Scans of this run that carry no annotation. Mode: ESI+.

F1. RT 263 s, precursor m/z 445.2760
VS [60-100%]:
445.279
M [5-25%]:
443.261
W [0-5%]:
319.080,364.185,386.224,390.121,400.890,410.173,419.993,443.142

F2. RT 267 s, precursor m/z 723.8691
VS [60-100%]:
371.675,372.179,682.357,704.398
S [25-60%]:
638.323,654.362,664.340,698.382,708.364,723.871

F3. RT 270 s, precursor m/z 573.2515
VS [60-100%]:
573.253
W [0-5%]:
99.045,175.079,211.089,271.115,345.240,463.186,542.625,570.317,571.322

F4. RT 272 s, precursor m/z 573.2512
VS [60-100%]:
573.254
M [5-25%]:
467.128,531.282,570.219
W [0-5%]:
239.058,247.066,313.916,327.071,389.108,512.071

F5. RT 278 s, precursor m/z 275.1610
VS [60-100%]:
275.158
M [5-25%]:
154.936,167.105,192.099,215.070,225.115,260.954

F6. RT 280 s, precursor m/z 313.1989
VS [60-100%]:
313.198
M [5-25%]:
105.034,149.063,218.084,224.041,228.921,271.081,297.188,311.126,311.172

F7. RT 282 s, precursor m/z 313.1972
VS [60-100%]:
313.201
M [5-25%]:
167.108,172.086,176.991,243.046,254.058,260.121,271.057,300.060,311.056

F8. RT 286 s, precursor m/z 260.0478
VS [60-100%]:
195.035,225.056,260.047
S [25-60%]:
167.030,196.033,223.067,226.040
M [5-25%]:
165.127,208.034,224.061

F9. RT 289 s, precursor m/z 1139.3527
VS [60-100%]:
395.111
M [5-25%]:
365.064,396.114,767.234,768.233

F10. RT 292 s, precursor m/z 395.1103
VS [60-100%]:
365.060,366.069,373.068,387.090
S [25-60%]:
159.093,161.060,230.046,373.131,374.029,380.083

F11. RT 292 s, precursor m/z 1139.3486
VS [60-100%]:
395.110
M [5-25%]:
365.068,396.115,767.226,768.227
W [0-5%]:
769.227

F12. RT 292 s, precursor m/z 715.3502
VS [60-100%]:
715.352
S [25-60%]:
367.084,368.086
M [5-25%]:
252.063,321.044,347.093,373.126,376.243,456.145,712.355

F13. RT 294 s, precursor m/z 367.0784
VS [60-100%]:
367.083
S [25-60%]:
365.099
M [5-25%]:
107.087,247.096,321.045,322.394,324.348,357.155,357.660,365.183

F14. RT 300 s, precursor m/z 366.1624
VS [60-100%]:
357.154
S [25-60%]:
357.656
M [5-25%]:
170.995,261.029,277.218,284.120,293.048,321.051,324.128,349.238

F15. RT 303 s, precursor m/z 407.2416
VS [60-100%]:
407.241
M [5-25%]:
81.053,233.176,292.141,295.996,316.056,335.889,349.198,357.651,405.215

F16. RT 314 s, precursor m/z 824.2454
VS [60-100%]:
425.122
M [5-25%]:
395.074,401.073,410.098,426.125,623.180,623.684

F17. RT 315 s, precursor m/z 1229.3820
VS [60-100%]:
425.122
M [5-25%]:
395.075,410.099,426.125,827.255,828.260

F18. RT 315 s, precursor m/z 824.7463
VS [60-100%]:
425.122
M [5-25%]:
395.074,410.095,426.125

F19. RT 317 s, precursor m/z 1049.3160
VS [60-100%]:
365.099
M [5-25%]:
335.054,366.102,707.208,708.217
W [0-5%]:
350.080,367.102

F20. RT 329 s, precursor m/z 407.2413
VS [60-100%]:
407.244
M [5-25%]:
109.852,188.058,272.048,277.096,292.138,319.007,341.260,355.157,405.154

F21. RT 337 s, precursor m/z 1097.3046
VS [60-100%]:
381.095
M [5-25%]:
379.246,382.099

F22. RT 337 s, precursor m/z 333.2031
VS [60-100%]:
333.203
M [5-25%]:
133.013,133.099,163.038,248.131,276.077,285.176,304.977,310.049,316.202

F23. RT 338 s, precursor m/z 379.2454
VS [60-100%]:
379.246
M [5-25%]:
119.083,286.036,287.028,333.074,357.037,359.116,368.149,377.111,377.320

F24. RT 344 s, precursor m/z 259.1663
VS [60-100%]:
259.167
M [5-25%]:
111.079,161.010,167.038,171.102,200.981,225.034,230.155,235.969,249.050

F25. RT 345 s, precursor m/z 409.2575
VS [60-100%]:
409.261
M [5-25%]:
175.134,212.119,269.001,287.073,314.662,325.165,348.128,349.176,368.091

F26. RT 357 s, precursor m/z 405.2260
VS [60-100%]:
405.228
M [5-25%]:
97.100,152.038,185.132,196.001,215.035,294.013,296.990,347.075,375.077

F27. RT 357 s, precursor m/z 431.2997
VS [60-100%]:
431.299
M [5-25%]:
178.985,182.935,189.966,216.118,332.227,356.934,369.988,371.238,429.282

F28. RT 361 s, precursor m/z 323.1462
VS [60-100%]:
323.144
M [5-25%]:
239.077,243.087,321.118
W [0-5%]:
177.058,279.253

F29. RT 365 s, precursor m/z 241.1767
VS [60-100%]:
81.032,139.073
S [25-60%]:
153.090,183.135,241.178
M [5-25%]:
140.072,142.059,174.055,184.137,207.035

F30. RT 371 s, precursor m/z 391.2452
VS [60-100%]:
389.121,391.243
M [5-25%]:
126.060,198.011,245.059,269.180,331.076,331.225,341.066,359.068

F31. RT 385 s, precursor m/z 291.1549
VS [60-100%]:
291.158
M [5-25%]:
156.021,160.074,168.038,180.012,221.009,248.919,273.119,279.957,281.976

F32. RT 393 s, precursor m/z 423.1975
VS [60-100%]:
423.199
M [5-25%]:
192.965,210.086,216.918,237.030,336.008,351.144,360.972,401.826,421.201

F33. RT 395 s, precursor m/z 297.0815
VS [60-100%]:
226.042,281.048,283.032
S [25-60%]:
133.058,188.071,225.044,251.182,265.020,267.004,284.026

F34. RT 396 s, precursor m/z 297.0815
VS [60-100%]:
225.044,227.023,266.997,281.059,283.030
S [25-60%]:
110.018,160.038,229.016,265.021,285.021

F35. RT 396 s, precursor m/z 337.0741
VS [60-100%]:
337.074
M [5-25%]:
145.121,173.140,195.136,260.910,262.115,297.084,299.050,320.267,335.218

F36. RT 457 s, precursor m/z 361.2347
VS [60-100%]:
361.236
M [5-25%]:
256.985,359.126,359.219,359.348
W [0-5%]:
269.014,301.065,355.891

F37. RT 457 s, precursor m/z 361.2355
VS [60-100%]:
361.235
W [0-5%]:
204.932,244.178,293.012,322.938,324.176,326.069,332.906,343.747,358.715

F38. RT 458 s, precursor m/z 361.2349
VS [60-100%]:
361.236
W [0-5%]:
159.006,171.101,187.000,195.132,305.908,312.949,324.866,347.249,359.219

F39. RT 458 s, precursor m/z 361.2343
VS [60-100%]:
361.235
W [0-5%]:
210.139,263.991,274.889,283.078,293.188,304.937,321.888,330.990,359.105

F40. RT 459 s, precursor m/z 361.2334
VS [60-100%]:
361.237
W [0-5%]:
91.058,160.014,210.963,217.139,232.074,317.058,327.198,340.687,343.087

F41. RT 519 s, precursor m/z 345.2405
VS [60-100%]:
345.240
M [5-25%]:
151.938,175.031,186.082,220.844,259.146,268.946,277.161,281.071

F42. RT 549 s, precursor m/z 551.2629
VS [60-100%]:
549.251,551.262
M [5-25%]:
521.253
W [0-5%]:
391.194,419.211,522.258

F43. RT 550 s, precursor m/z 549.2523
VS [60-100%]:
549.249
M [5-25%]:
433.207,521.250
W [0-5%]:
375.171,420.229,421.242,493.258,522.258,531.497,536.993

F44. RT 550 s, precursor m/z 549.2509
VS [60-100%]:
549.251
M [5-25%]:
389.183,418.189,419.193,420.203,433.203,435.244,461.191,493.264,521.251

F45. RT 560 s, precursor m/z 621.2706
VS [60-100%]:
621.274
M [5-25%]:
270.979,360.176,474.206,475.229,519.241,547.231,593.274,593.322,594.290

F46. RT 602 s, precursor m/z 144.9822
VS [60-100%]:
121.967,144.985
M [5-25%]:
85.041,116.946,131.962

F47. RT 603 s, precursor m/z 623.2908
VS [60-100%]:
623.286
M [5-25%]:
461.197,477.233,485.243,503.245,521.251,531.235,550.282,551.256,605.273

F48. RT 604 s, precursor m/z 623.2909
VS [60-100%]:
623.286
M [5-25%]:
332.899,476.217,549.248,559.230,560.246,605.274
W [0-5%]:
459.222,478.503,532.257

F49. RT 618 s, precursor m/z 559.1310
VS [60-100%]:
559.130
W [0-5%]:
82.945,147.077,226.044,345.838,357.066,373.099,374.107,428.934,478.911

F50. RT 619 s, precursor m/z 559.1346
VS [60-100%]:
559.131
W [0-5%]:
223.068,224.060,225.034,355.074,358.088,372.106,375.118,432.042,529.682

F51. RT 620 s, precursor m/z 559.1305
VS [60-100%]:
559.130
M [5-25%]:
373.108
W [0-5%]:
186.122,223.061,225.044,227.047,299.068,355.087,371.100,383.280

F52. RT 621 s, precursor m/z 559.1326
VS [60-100%]:
559.131
M [5-25%]:
376.210
W [0-5%]:
170.030,337.847,370.960,372.109,382.740,515.280,542.391,557.488

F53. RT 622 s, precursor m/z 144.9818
VS [60-100%]:
121.967,144.984
M [5-25%]:
123.964,132.966,134.976

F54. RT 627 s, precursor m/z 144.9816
VS [60-100%]:
121.966,144.983
M [5-25%]:
98.949,114.955,131.955
W [0-5%]:
123.957

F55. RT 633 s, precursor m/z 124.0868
VS [60-100%]:
124.086
M [5-25%]:
84.063

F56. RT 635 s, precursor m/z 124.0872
VS [60-100%]:
124.086
M [5-25%]:
123.085,124.034,124.061

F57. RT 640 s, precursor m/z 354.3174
VS [60-100%]:
354.322
S [25-60%]:
313.292,331.299,332.306
M [5-25%]:
77.007,95.014,145.104,215.998,331.174,349.300

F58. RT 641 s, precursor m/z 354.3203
VS [60-100%]:
331.300,354.318
S [25-60%]:
332.302
M [5-25%]:
131.091,191.022,205.922,231.213,313.288,315.842,332.264

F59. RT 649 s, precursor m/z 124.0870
VS [60-100%]:
124.086
M [5-25%]:
123.081,124.036

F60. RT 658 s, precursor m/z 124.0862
VS [60-100%]:
124.086
M [5-25%]:
123.943,123.963,124.032

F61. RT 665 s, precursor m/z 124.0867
VS [60-100%]:
124.087
M [5-25%]:
83.062

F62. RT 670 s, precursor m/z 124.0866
VS [60-100%]:
124.087
M [5-25%]:
123.094,123.965,124.043

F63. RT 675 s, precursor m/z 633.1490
VS [60-100%]:
633.150
M [5-25%]:
372.103
W [0-5%]:
207.038,223.067,283.046,298.083,299.053,371.095,373.095,447.126

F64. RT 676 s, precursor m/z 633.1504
VS [60-100%]:
633.150
W [0-5%]:
223.091,297.089,298.086,299.064,301.060,357.070,372.102,373.091,447.116

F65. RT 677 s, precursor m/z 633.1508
VS [60-100%]:
633.153
M [5-25%]:
372.111
W [0-5%]:
146.120,190.904,210.047,223.063,266.993,297.059,349.238,603.563

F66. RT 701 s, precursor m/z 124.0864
VS [60-100%]:
124.086
W [0-5%]:
115.963

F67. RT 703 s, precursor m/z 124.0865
VS [60-100%]:
124.087
M [5-25%]:
97.010

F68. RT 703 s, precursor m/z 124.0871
VS [60-100%]:
124.088
M [5-25%]:
115.964

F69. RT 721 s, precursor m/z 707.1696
VS [60-100%]:
707.171
W [0-5%]:
199.041,209.019,285.011,301.066,356.069,363.003,371.105,373.101,374.100

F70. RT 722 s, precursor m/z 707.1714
VS [60-100%]:
707.171
W [0-5%]:
223.055,225.044,287.010,299.070,361.024,372.106,373.097,430.087,446.119

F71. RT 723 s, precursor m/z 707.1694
VS [60-100%]:
707.168
W [0-5%]:
223.063,224.063,299.067,302.056,359.029,371.102,373.094,445.119,503.110

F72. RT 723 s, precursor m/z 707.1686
VS [60-100%]:
707.171
W [0-5%]:
250.989,258.921,298.081,357.066,360.175,361.019,374.103,376.089,588.548

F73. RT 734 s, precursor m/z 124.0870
VS [60-100%]:
124.086
M [5-25%]:
122.968,123.091,123.965,124.035

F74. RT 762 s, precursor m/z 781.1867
VS [60-100%]:
781.184
M [5-25%]:
299.063,371.107,446.119,447.127,777.227
W [0-5%]:
223.063,225.060,373.103,503.110

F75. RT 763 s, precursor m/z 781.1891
VS [60-100%]:
781.187
M [5-25%]:
371.105
W [0-5%]:
207.034,226.041,287.014,299.060,355.074,356.061,357.061,373.098

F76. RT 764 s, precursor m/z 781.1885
VS [60-100%]:
781.190
M [5-25%]:
356.069,371.104
W [0-5%]:
297.084,299.064,359.030,372.099,373.094,431.085,447.116

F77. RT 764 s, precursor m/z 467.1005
VS [60-100%]:
467.104
M [5-25%]:
145.015,174.992,216.004,273.906,299.078,299.947,303.152,352.168,425.261

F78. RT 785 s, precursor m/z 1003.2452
VS [60-100%]:
1003.244
S [25-60%]:
371.107,373.097
M [5-25%]:
225.044,299.058,355.069,359.025,445.120,447.122,999.291

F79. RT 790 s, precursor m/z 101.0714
VS [60-100%]:
101.072
M [5-25%]:
100.509,101.180

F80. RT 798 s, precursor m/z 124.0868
VS [60-100%]:
124.087
W [0-5%]:
115.973

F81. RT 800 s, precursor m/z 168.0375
VS [60-100%]:
168.038
M [5-25%]:
110.072,126.078,127.040,151.021,154.050

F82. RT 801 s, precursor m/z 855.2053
VS [60-100%]:
855.205
M [5-25%]:
286.008,299.058,355.069,356.071,357.066,371.101,372.098,373.094,445.121

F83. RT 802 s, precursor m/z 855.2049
VS [60-100%]:
855.207
M [5-25%]:
223.062,285.008,299.062,355.069,356.070,371.102,372.103,373.104,447.122

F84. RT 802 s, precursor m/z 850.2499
VS [60-100%]:
299.058,355.068,371.101,445.119
S [25-60%]:
167.056,223.062,225.042,285.007,359.032,373.092

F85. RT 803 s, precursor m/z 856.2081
VS [60-100%]:
856.208
M [5-25%]:
167.050,299.059,301.062,317.889,355.067,357.167,359.028,361.024,373.093

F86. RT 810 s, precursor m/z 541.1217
VS [60-100%]:
541.124
M [5-25%]:
215.999,281.055,371.177,521.139
W [0-5%]:
197.049,282.280,285.045,295.903,300.070

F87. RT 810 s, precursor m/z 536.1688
VS [60-100%]:
299.062
S [25-60%]:
167.058,281.055,301.057,344.974,503.113,519.131,536.168
M [5-25%]:
225.037,359.023

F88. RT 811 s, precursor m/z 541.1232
VS [60-100%]:
541.122
M [5-25%]:
195.093,212.931,267.881,282.080,282.283,297.095,371.121,416.043,501.919

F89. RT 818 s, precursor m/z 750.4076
VS [60-100%]:
709.382
S [25-60%]:
710.384,711.378
M [5-25%]:
219.091,331.146,693.350,695.356,712.387
W [0-5%]:
505.192,694.359

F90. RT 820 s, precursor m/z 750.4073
VS [60-100%]:
709.382
S [25-60%]:
710.387,711.378
M [5-25%]:
693.354,712.385
W [0-5%]:
387.215

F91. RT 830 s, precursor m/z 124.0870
VS [60-100%]:
124.086
M [5-25%]:
123.093,123.963,124.045

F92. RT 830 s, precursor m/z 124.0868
VS [60-100%]:
124.086
M [5-25%]:
123.091,123.962,124.036
W [0-5%]:
124.060,124.155

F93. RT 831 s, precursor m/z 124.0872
VS [60-100%]:
124.086
W [0-5%]:
84.047

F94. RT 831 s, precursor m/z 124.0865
VS [60-100%]:
124.087
W [0-5%]:
83.064

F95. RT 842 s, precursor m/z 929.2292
VS [60-100%]:
929.225
M [5-25%]:
209.014,223.063,225.048,299.058,344.980,355.056,371.102,373.097,447.120

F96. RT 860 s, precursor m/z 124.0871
VS [60-100%]:
124.087
S [25-60%]:
123.965
M [5-25%]:
124.034
W [0-5%]:
123.059,123.085

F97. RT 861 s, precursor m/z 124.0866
VS [60-100%]:
124.086
W [0-5%]:
100.942

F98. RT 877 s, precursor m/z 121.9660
VS [60-100%]:
121.965
W [0-5%]:
80.929,108.070,118.963

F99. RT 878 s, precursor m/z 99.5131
VS [60-100%]:
97.011
S [25-60%]:
88.004,98.008
M [5-25%]:
84.995,89.003,89.100,97.055

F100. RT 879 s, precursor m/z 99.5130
VS [60-100%]:
88.006,97.010
M [5-25%]:
79.005,84.001,89.003,94.944,96.010,98.001

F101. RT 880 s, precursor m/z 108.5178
VS [60-100%]:
98.016,106.015
S [25-60%]:
85.006,87.005,96.009,101.012
M [5-25%]:
74.950,80.933,85.051,97.013

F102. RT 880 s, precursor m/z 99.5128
VS [60-100%]:
97.011
S [25-60%]:
88.006
M [5-25%]:
78.000,79.018,87.006,89.005,96.011,97.031,98.010

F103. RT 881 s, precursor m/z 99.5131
VS [60-100%]:
97.011
S [25-60%]:
87.006,96.010,97.028
M [5-25%]:
88.005,88.029,90.950,95.116

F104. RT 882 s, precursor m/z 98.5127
VS [60-100%]:
87.005,96.010
S [25-60%]:
88.005,97.011
M [5-25%]:
86.009,86.027,87.085,89.964,92.866,93.003

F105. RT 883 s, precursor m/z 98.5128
VS [60-100%]:
87.005,96.010
M [5-25%]:
95.012,97.010
W [0-5%]:
82.997,88.005,88.018

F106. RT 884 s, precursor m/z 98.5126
VS [60-100%]:
87.005
S [25-60%]:
96.009
M [5-25%]:
78.012,86.005,88.006,88.023,95.012,97.009
W [0-5%]:
78.072,89.962

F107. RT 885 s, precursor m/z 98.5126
VS [60-100%]:
87.005,96.010
M [5-25%]:
78.001,88.003,90.949,95.917,97.010
W [0-5%]:
95.010

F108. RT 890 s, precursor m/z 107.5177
VS [60-100%]:
97.029
S [25-60%]:
95.013,96.012,100.012
M [5-25%]:
89.961,95.032,98.014

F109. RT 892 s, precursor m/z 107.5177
VS [60-100%]:
86.007
S [25-60%]:
88.930,88.955,95.012,105.017

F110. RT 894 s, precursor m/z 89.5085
VS [60-100%]:
87.005
M [5-25%]:
86.008

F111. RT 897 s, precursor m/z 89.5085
VS [60-100%]:
87.005
M [5-25%]:
86.009
W [0-5%]:
87.037

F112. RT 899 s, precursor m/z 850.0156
VS [60-100%]:
807.997
M [5-25%]:
267.912,268.918,305.897,781.716,783.633,789.200,795.563,806.497,809.003

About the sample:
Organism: Citrus sinensis
Acquired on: maXis 4G
Extract: ethanol (100%)
Material: leaf
Project: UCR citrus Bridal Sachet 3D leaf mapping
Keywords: citrus, orange, HLB, greening, leaf
